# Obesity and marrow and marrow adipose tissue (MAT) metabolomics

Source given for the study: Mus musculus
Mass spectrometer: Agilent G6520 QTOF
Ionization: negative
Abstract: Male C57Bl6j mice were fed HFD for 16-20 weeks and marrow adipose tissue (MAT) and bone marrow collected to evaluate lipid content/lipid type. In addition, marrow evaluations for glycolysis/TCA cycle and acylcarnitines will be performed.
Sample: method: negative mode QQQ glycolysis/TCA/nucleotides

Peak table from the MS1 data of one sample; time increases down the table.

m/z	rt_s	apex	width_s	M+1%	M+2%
679.989	1220	2.0e3	14	-	-
958.075	1220	1.6e3	11	31	-
621.246	1220	1.6e3	7	-	-
750.058	1220	1.3e3	10	42	-
692.543	1220	8.4e2	9	-	-
339.491	1221	1.0e3	11	-	-
272.962	1221	8.5e2	12	-	-
764.297	1221	8.4e2	7	-	-
700.008	1221	8.4e2	9	-	-
1018.098	1222	1.8e3	14	47	-
241.981	1222	1.6e3	10	-	-
348.497	1222	1.5e3	12	29	-
761.049	1222	1.1e3	11	68	-
657.980	1222	9.6e2	13	-	-
408.016	1222	8.5e2	11	-	-
743.413	1223	1.9e3	5	-	-
426.025	1223	1.7e3	11	18	-
692.040	1223	1.6e3	9	-	-
705.988	1223	1.6e3	16	36	-
822.031	1223	1.2e3	17	-	-
426.092	1223	9.1e2	13	-	-
663.988	1223	8.7e2	16	-	-
698.001	1224	2.3e3	14	-	-
301.015	1224	2.2e3	23	-	-
489.057	1224	1.0e3	19	-	-
490.288	1224	8.9e2	8	-	-
783.038	1224	8.1e2	10	-	-
300.018	1226	7.7e2	13	-	-
450.951	1227	2.4e3	13	33	24
117.020	1227	1.0e3	10	-	-
493.136	1229	8.0e2	9	-	-
229.013	1230	1.3e3	57	-	-
136.893	1230	9.5e2	9	-	-
121.039	1230	8.0e2	9	-	-
448.029	1232	1.9e3	9	-	-
449.292	1232	1.2e3	35	-	-
517.283	1233	1.3e3	17	-	-
152.988	1233	1.1e3	9	-	-
464.274	1233	9.9e2	11	-	-
419.217	1233	8.8e2	16	-	-
340.942	1234	8.9e2	7	-	-
390.254	1234	8.8e2	55	-	-
257.821	1235	1.6e3	42	-	-
199.806	1235	1.6e3	45	-	-
370.981	1235	1.5e3	6	-	-
164.837	1235	1.4e3	21	-	-
447.273	1235	1.2e3	23	-	-
362.052	1235	9.8e2	13	-	-
262.966	1235	9.3e2	8	-	-
479.068	1235	9.1e2	8	-	-
96.970	1236	8.1e2	11	-	-
176.046	1237	1.5e3	98	-	-
194.908	1237	1.3e3	12	-	-
491.272	1237	1.1e3	18	-	-
255.824	1238	1.4e3	44	-	-
249.976	1238	1.3e3	34	-	-
119.019	1239	9.9e2	20	-	-
136.936	1239	9.7e2	16	-	-
473.274	1240	1.5e3	7	-	-
531.310	1240	8.1e2	9	-	-
501.269	1241	1.9e3	59	-	-
504.303	1241	1.7e3	19	-	-
211.932	1241	1.2e3	41	-	-
464.271	1241	1.0e3	57	-	-
289.911	1242	1.6e3	15	-	-
446.242	1242	1.1e3	23	-	-
673.340	1242	1.0e3	10	-	-
212.931	1242	9.3e2	42	-	-
156.947	1242	9.1e2	20	-	-
529.294	1243	1.4e3	61	-	-
477.268	1243	1.2e3	27	-	-
502.271	1243	1.1e3	27	-	-
327.020	1244	1.5e3	14	-	-
284.020	1244	1.1e3	12	-	-
418.235	1244	1.0e3	12	-	-
233.060	1244	9.4e2	24	-	-
337.901	1245	1.9e3	52	-	-
198.956	1245	1.8e3	139	-	-
338.900	1245	1.5e3	36	-	-
820.118	1245	1.3e3	8	34	-
671.336	1245	1.3e3	53	39	-
290.909	1246	1.6e3	43	-	-
447.270	1246	8.6e2	23	-	-
260.922	1246	7.7e2	11	-	-
261.059	1247	9.9e2	32	-	-
250.981	1248	1.0e3	20	-	-
579.333	1248	9.9e2	56	-	-
365.889	1249	1.4e3	11	-	-
499.282	1249	1.2e3	18	-	-
419.213	1249	9.0e2	6	-	-
475.284	1249	8.3e2	28	-	-
253.015	1250	7.9e2	19	-	-
490.283	1251	1.6e3	57	-	-
194.909	1251	1.5e3	25	-	-
260.920	1251	9.8e2	50	-	-
219.846	1251	8.2e2	43	-	-
309.103	1252	1.4e3	34	-	-
446.238	1252	1.2e3	36	-	-
637.340	1252	1.0e3	44	-	-
327.018	1253	1.7e3	28	-	-
168.991	1253	1.0e3	28	-	-
341.034	1253	9.7e2	18	-	-
395.871	1253	8.4e2	40	-	-
136.894	1253	8.1e2	7	-	-
530.323	1254	1.8e3	92	-	-
294.891	1254	1.2e3	40	-	-
276.934	1254	1.1e3	44	-	-
517.282	1255	1.3e3	47	-	-
419.219	1255	9.3e2	13	-	-
435.282	1255	9.0e2	48	-	-
214.916	1255	7.8e2	24	-	-
339.035	1256	1.5e3	28	-	-
365.894	1256	1.0e3	8	-	-
388.133	1256	8.2e2	22	-	-
516.285	1256	7.9e2	27	-	-
635.358	1257	1.5e3	57	-	-
440.875	1257	1.1e3	43	-	-
297.825	1257	1.0e3	40	-	-
209.935	1258	2.4e3	41	-	-
270.899	1258	9.8e2	15	-	-
289.911	1259	1.8e3	25	-	-
299.822	1259	9.5e2	21	-	-
697.351	1259	9.1e2	45	-	-
119.021	1259	9.1e2	11	-	-
531.304	1260	9.3e2	22	-	-
663.344	1260	9.2e2	43	-	-
398.865	1260	7.9e2	39	-	-
470.258	1261	1.8e3	47	-	-
505.284	1261	1.6e3	90	-	-
249.977	1261	1.3e3	21	-	-
388.137	1261	9.3e2	21	-	-
317.094	1261	7.9e2	23	-	-
544.303	1261	7.8e2	31	-	-
504.297	1262	1.7e3	36	-	-
477.272	1262	1.1e3	30	-	-
370.871	1263	2.1e3	37	-	-
332.918	1263	1.3e3	58	-	-
472.251	1263	1.2e3	48	-	-
442.869	1263	1.1e3	45	-	-
681.351	1263	7.8e2	48	-	-
311.909	1264	2.1e3	38	-	-
515.286	1264	2.0e3	50	-	-
268.902	1264	1.9e3	35	-	-
293.892	1264	1.4e3	37	-	-
449.293	1264	1.4e3	51	-	-
491.271	1264	1.2e3	36	-	-
136.936	1264	1.1e3	18	-	-
233.061	1264	1.0e3	10	-	-
347.089	1264	1.0e3	29	-	-
156.945	1264	9.7e2	12	-	-
329.095	1264	9.2e2	36	-	-
248.045	1264	8.5e2	36	-	-
506.295	1264	8.2e2	37	-	-
371.868	1264	8.0e2	11	-	-
474.263	1264	7.8e2	14	-	-
527.280	1264	7.7e2	28	-	-
532.318	1265	1.0e3	27	-	-
235.925	1265	9.2e2	25	-	-
380.908	1265	8.7e2	36	-	-
345.091	1266	2.2e3	31	-	-
513.298	1266	1.8e3	60	46	-
259.923	1266	1.5e3	49	-	-
274.054	1266	1.4e3	34	-	-
419.213	1266	1.1e3	7	-	-
502.267	1266	9.2e2	31	-	-
335.904	1267	1.8e3	47	-	-
402.999	1267	1.3e3	26	-	-
253.019	1267	8.2e2	9	-	-
444.243	1268	2.1e3	59	-	-
346.878	1268	1.6e3	36	-	-
250.980	1268	8.2e2	10	-	-
486.257	1269	1.1e3	48	-	-
673.339	1269	1.0e3	30	-	-
352.860	1269	1.0e3	31	-	-
477.264	1270	1.1e3	21	-	-
397.538	1272	1.9e3	10	34	-
447.267	1272	8.8e2	12	-	-
546.315	1272	8.6e2	26	-	-
408.284	1273	9.3e2	82	-	-
419.218	1274	8.8e2	7	-	-
426.905	1275	2.2e3	8	-	-
136.924	1275	1.7e3	5	-	-
138.981	1275	9.3e2	9	-	-
356.942	1276	1.9e3	7	-	-
348.926	1276	1.8e3	10	-	-
316.948	1276	1.4e3	6	-	-
375.053	1276	1.1e3	14	27	-
138.925	1276	8.9e2	9	-	-
556.863	1276	8.9e2	16	-	-
278.938	1277	1.6e3	7	-	-
358.906	1277	1.3e3	7	-	-
200.962	1277	1.1e3	13	-	-
511.008	1277	8.5e2	7	-	-
504.883	1277	7.9e2	12	-	-
362.045	1278	9.1e2	8	-	-
270.949	1278	8.6e2	9	-	-
602.087	1280	1.1e3	11	-	-
594.005	1280	8.9e2	6	-	-
615.987	1281	1.6e3	7	-	-
460.877	1282	1.9e3	15	-	-
373.974	1283	9.4e2	15	-	-
603.962	1283	7.9e2	11	-	-
463.979	1284	2.2e3	12	-	-
158.932	1284	8.4e2	10	-	-
897.020	1284	8.0e2	6	-	-
484.986	1284	7.9e2	10	-	-
511.988	1285	2.2e3	9	-	-
530.000	1285	2.0e3	10	-	-
607.978	1285	1.8e3	11	-	-
408.018	1285	8.4e2	8	-	-
499.953	1285	7.9e2	10	-	-
877.006	1286	2.5e3	8	28	11
467.981	1286	8.8e2	10	-	-
291.087	1287	1.9e3	12	-	-
563.968	1287	1.6e3	7	-	-
659.957	1287	1.5e3	7	-	-
589.965	1287	1.1e3	10	-	-
685.952	1287	8.7e2	9	-	-
192.024	1287	8.6e2	34	-	-
641.948	1287	7.8e2	7	-	-
371.978	1288	1.1e3	11	-	-
194.908	1289	1.8e3	17	-	-
343.997	1289	1.3e3	10	-	-
502.262	1289	9.0e2	12	-	-
309.102	1291	1.2e3	17	-	-
294.888	1291	9.1e2	6	-	-
673.339	1291	8.5e2	11	39	-
261.060	1292	1.0e3	27	-	-
435.285	1293	8.8e2	23	-	-
294.995	1294	1.5e3	38	-	-
276.933	1294	1.0e3	16	-	-
477.271	1294	8.4e2	20	-	-
462.272	1295	2.1e3	36	-	-
268.903	1295	1.6e3	18	-	-
470.259	1295	1.5e3	34	-	-
290.908	1295	1.2e3	18	-	-
532.319	1295	9.9e2	27	-	-
637.339	1295	8.1e2	22	-	-
459.308	1295	7.9e2	11	-	-
346.879	1296	1.6e3	16	-	-
442.869	1296	1.3e3	18	-	-
486.257	1296	9.3e2	23	-	-
212.932	1296	9.0e2	18	-	-
284.269	1296	8.6e2	9	-	-
314.908	1297	2.2e3	30	-	-
289.911	1297	1.7e3	19	-	-
477.264	1297	1.3e3	9	-	-
408.284	1297	9.1e2	47	-	-
339.035	1298	1.1e3	7	-	-
293.894	1298	1.0e3	26	-	-
502.269	1298	9.7e2	23	-	-
337.901	1299	1.7e3	40	-	-
345.092	1299	1.5e3	12	-	-
211.933	1299	1.1e3	21	-	-
440.875	1299	1.0e3	18	-	-
485.268	1299	9.1e2	28	-	-
219.845	1299	8.7e2	15	-	-
473.271	1300	1.5e3	33	-	-
274.054	1300	1.5e3	14	-	-
294.892	1300	1.1e3	13	-	-
332.919	1300	1.1e3	11	-	-
255.825	1300	1.0e3	16	-	-
197.809	1301	2.5e3	17	-	-
620.025	1301	2.3e3	11	-	-
327.021	1301	1.5e3	15	-	-
504.299	1301	1.5e3	26	-	-
765.039	1301	1.5e3	10	26	-
371.025	1301	1.2e3	10	-	-
365.891	1301	1.2e3	18	-	-
491.270	1301	1.1e3	33	-	-
464.269	1301	9.6e2	51	-	-
253.021	1301	8.5e2	17	-	-
313.910	1302	1.4e3	27	-	-
297.825	1302	8.4e2	22	-	-
199.806	1303	1.3e3	18	-	-
765.033	1303	1.1e3	9	34	-
327.017	1304	1.4e3	15	-	-
260.920	1304	1.4e3	38	-	-
477.268	1304	9.4e2	22	-	-
348.875	1304	8.2e2	19	-	-
195.812	1305	2.2e3	19	-	-
719.128	1305	2.0e3	9	-	-
501.270	1305	1.7e3	22	-	-
504.306	1305	1.4e3	25	-	-
257.822	1305	1.1e3	19	-	-
164.837	1305	9.6e2	18	-	-
872.114	1305	9.3e2	12	-	-
531.311	1305	7.9e2	11	-	-
403.005	1306	1.7e3	11	-	-
119.022	1306	9.6e2	17	-	-
425.064	1307	1.5e3	11	-	-
395.870	1307	8.3e2	77	-	-
255.822	1308	8.4e2	8	-	-
259.024	1308	8.4e2	23	-	-
309.104	1309	1.3e3	17	-	-
517.278	1309	8.3e2	12	-	-
166.976	1310	1.2e3	10	-	-
272.887	1310	1.2e3	11	-	-
440.898	1310	1.1e3	9	-	-
450.952	1310	8.7e2	12	-	-
138.982	1310	8.1e2	16	-	-
536.903	1312	2.2e3	10	26	-
322.933	1312	1.9e3	29	19	-
438.952	1312	1.8e3	10	24	-
700.971	1312	1.7e3	8	-	-
376.945	1312	1.5e3	10	-	-
424.956	1312	1.4e3	12	-	-
275.020	1312	1.3e3	49	-	-
371.975	1312	1.1e3	9	-	-
356.997	1312	7.9e2	29	-	-
322.930	1313	1.6e3	7	23	-
96.970	1313	1.5e3	12	-	-
229.014	1313	1.2e3	52	-	-
249.977	1313	1.1e3	28	-	-
702.937	1313	9.4e2	7	-	-
257.926	1314	1.7e3	105	-	-
404.980	1314	1.0e3	8	-	-
362.948	1314	9.9e2	6	-	-
241.013	1314	8.1e2	12	-	-
447.273	1314	7.7e2	21	-	-
517.288	1315	7.8e2	24	-	-
168.991	1316	1.1e3	32	-	-
434.302	1316	9.6e2	8	-	-
473.278	1317	9.2e2	7	-	-
848.168	1319	1.6e3	9	38	-
504.014	1319	9.0e2	12	-	-
464.029	1319	7.8e2	8	-	-
315.026	1320	1.5e3	9	-	-
490.540	1320	1.4e3	13	-	-
827.098	1321	2.4e3	11	59	-
652.050	1321	1.5e3	8	40	-
408.040	1321	1.4e3	15	43	-
474.031	1321	1.3e3	11	31	-
894.084	1321	1.2e3	13	-	-
1006.038	1321	1.1e3	10	40	-
424.538	1322	2.3e3	5	36	-
529.530	1322	1.8e3	16	58	-
550.510	1322	1.6e3	12	56	-
928.057	1322	1.5e3	11	50	40
485.530	1322	1.3e3	10	-	-
336.029	1322	1.3e3	13	-	-
819.107	1322	1.2e3	13	73	-
524.520	1322	1.2e3	14	64	-
673.069	1322	1.2e3	12	34	-
494.534	1322	1.0e3	11	50	-
580.493	1322	9.3e2	16	53	-
365.559	1322	7.7e2	11	-	-
78.960	1322	7.7e2	22	-	-
463.525	1323	2.4e3	11	-	-
520.527	1323	1.8e3	12	43	-
542.003	1323	1.5e3	14	35	-
838.088	1323	1.1e3	11	51	-
893.076	1323	8.6e2	5	-	-
559.513	1323	8.4e2	4	-	-
454.541	1323	8.3e2	16	-	-
419.214	1323	7.8e2	15	-	-
254.701	1324	1.4e3	11	42	-
407.054	1324	1.2e3	12	-	-
501.533	1324	9.4e2	14	-	-
868.071	1324	9.2e2	13	-	-
415.550	1325	1.4e3	14	-	-
492.528	1325	1.3e3	15	28	-
481.535	1325	8.3e2	18	-	-
332.019	1325	7.9e2	9	-	-
424.543	1326	1.3e3	5	-	-
389.041	1326	7.7e2	4	-	-
806.103	1327	1.2e3	11	32	-
352.861	1327	9.1e2	69	-	-
366.901	1328	8.5e2	14	-	-
388.547	1329	2.5e3	7	38	-
778.108	1329	2.3e3	10	-	-
475.843	1329	9.8e2	10	-	-
180.991	1329	7.8e2	30	-	-
800.078	1330	8.7e2	11	-	-
779.101	1330	7.7e2	12	-	-
197.040	1330	7.7e2	32	-	-
474.845	1331	1.7e3	68	-	-
398.865	1331	9.8e2	31	-	-
371.978	1331	9.3e2	16	-	-
238.980	1331	7.9e2	14	-	-
378.530	1332	2.0e3	7	-	-
309.104	1332	1.3e3	38	-	-
444.248	1332	1.3e3	16	-	-
417.537	1332	1.0e3	9	-	-
272.885	1332	1.0e3	9	-	-
579.332	1332	8.8e2	95	-	-
445.023	1333	1.2e3	8	-	-
818.074	1333	1.0e3	11	-	-
800.068	1333	9.8e2	12	-	-
579.967	1334	2.4e3	7	32	21
362.053	1334	2.4e3	12	-	-
675.954	1334	2.3e3	8	29	18
479.973	1334	2.2e3	10	-	-
1187.115	1334	9.1e2	11	-	-
545.996	1335	2.4e3	11	21	-
541.981	1335	2.2e3	10	26	-
499.980	1335	2.0e3	11	-	-
451.528	1335	1.4e3	9	-	-
657.944	1335	1.3e3	7	29	-
909.000	1335	1.2e3	8	-	-
